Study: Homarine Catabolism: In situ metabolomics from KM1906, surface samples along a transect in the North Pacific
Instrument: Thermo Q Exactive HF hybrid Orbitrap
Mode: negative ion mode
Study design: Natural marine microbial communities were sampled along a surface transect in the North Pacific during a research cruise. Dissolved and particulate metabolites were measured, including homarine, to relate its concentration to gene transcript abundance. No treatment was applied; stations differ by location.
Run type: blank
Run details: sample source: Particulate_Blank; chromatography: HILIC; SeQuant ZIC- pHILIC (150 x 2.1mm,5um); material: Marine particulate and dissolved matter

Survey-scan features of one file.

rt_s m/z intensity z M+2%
1182 158.072 6.8e4 - -
1182 143.035 6.6e4 - -
1182 160.979 5.6e4 - -
1182 221.068 4.4e4 - -
1182 227.263 8.5e4 - -
1182 129.030 6.2e4 - -
1182 215.068 5.7e4 - -
1182 283.637 4.8e4 - -
1182 158.963 4.2e4 - -
1183 138.066 2.5e5 - -
1183 152.046 1.6e5 - -
1183 94.963 1.6e5 - -
1183 151.062 8.2e4 - -
1183 168.041 7.5e4 - -
1183 111.936 6.2e4 - -
1183 141.066 5.0e4 - -
1184 89.013 1.6e5 - -
1184 94.029 1.4e5 - -
1184 108.056 1.3e5 - -
1184 96.056 1.2e5 - -
1184 185.083 1.2e5 - -
1184 142.040 9.2e4 - -
1184 146.054 9.0e4 - -
1184 153.030 8.4e4 - -
1184 176.082 7.2e4 - -
1184 180.077 7.1e4 - -
1184 220.945 5.2e4 - -
1184 122.024 4.3e4 - -
1186 211.073 6.6e4 - -
1186 224.094 5.5e4 - -
1186 288.958 4.8e4 - -
1186 251.921 3.8e4 - -
1187 164.082 1.0e5 - -
1187 263.911 9.8e4 - -
1187 228.933 6.0e4 - -
1187 84.044 4.0e4 - -
1188 142.962 7.6e4 - -
1188 258.921 7.5e4 - -
1188 264.943 5.3e4 - -
1188 116.019 5.3e4 - -
1189 151.050 9.2e4 - -
1189 107.037 6.7e4 - -
1189 226.073 6.3e4 - -
1189 218.068 6.1e4 - -
1189 119.035 4.9e4 - -
1189 182.957 4.6e4 - -
1189 237.089 4.4e4 - -
1190 141.000 1.6e5 - -
1190 180.957 7.1e4 - -
1191 177.078 2.3e5 - -
1191 116.024 1.5e5 - -
1191 119.060 1.2e5 - -
1191 191.057 1.2e5 - -
1191 179.057 1.2e5 - -
1191 135.030 1.1e5 - -
1191 183.067 1.0e5 - -
1191 200.057 9.4e4 - -
1191 156.056 9.3e4 - -
1191 117.019 8.5e4 - -
1191 200.094 8.1e4 - -
1191 243.100 8.0e4 - -
1191 117.045 8.0e4 - -
1191 162.030 7.9e4 - -
1191 169.051 7.5e4 - -
1191 155.035 7.3e4 - -
1191 229.084 7.3e4 - -
1191 135.019 6.7e4 - -
1191 241.084 6.4e4 - -
1191 155.045 5.2e4 - -
1191 220.084 4.5e4 - -
1191 228.089 1.3e5 - -
1191 205.073 1.1e5 - -
1191 182.057 5.8e4 - -
1191 137.054 5.7e4 - -
1191 227.058 5.7e4 - -
1191 118.941 3.9e4 - -
1192 192.951 8.1e4 - -
1192 135.067 7.1e4 - -
1193 67.029 1.8e5 - -
1193 98.035 1.1e5 - -
1193 166.952 7.6e4 - -
1193 110.024 7.5e4 - -
1193 87.008 7.2e4 - -
1193 115.029 7.0e4 - -
1193 112.039 6.9e4 - -
1193 258.944 6.0e4 - -
1193 115.003 6.0e4 - -
1193 61.036 5.8e4 - -
1193 112.998 4.8e4 - -
1194 188.094 5.4e4 - -
1194 174.954 4.9e4 - -
1196 100.039 1.0e5 - -
1196 128.034 6.1e4 - -
1196 179.941 5.7e4 - -
1196 196.946 4.8e4 - -
1196 83.993 4.4e4 - -
1196 180.041 4.3e4 - -
1196 123.901 4.1e4 - -
1197 100.003 5.8e4 - -
1199 257.948 6.2e4 - -
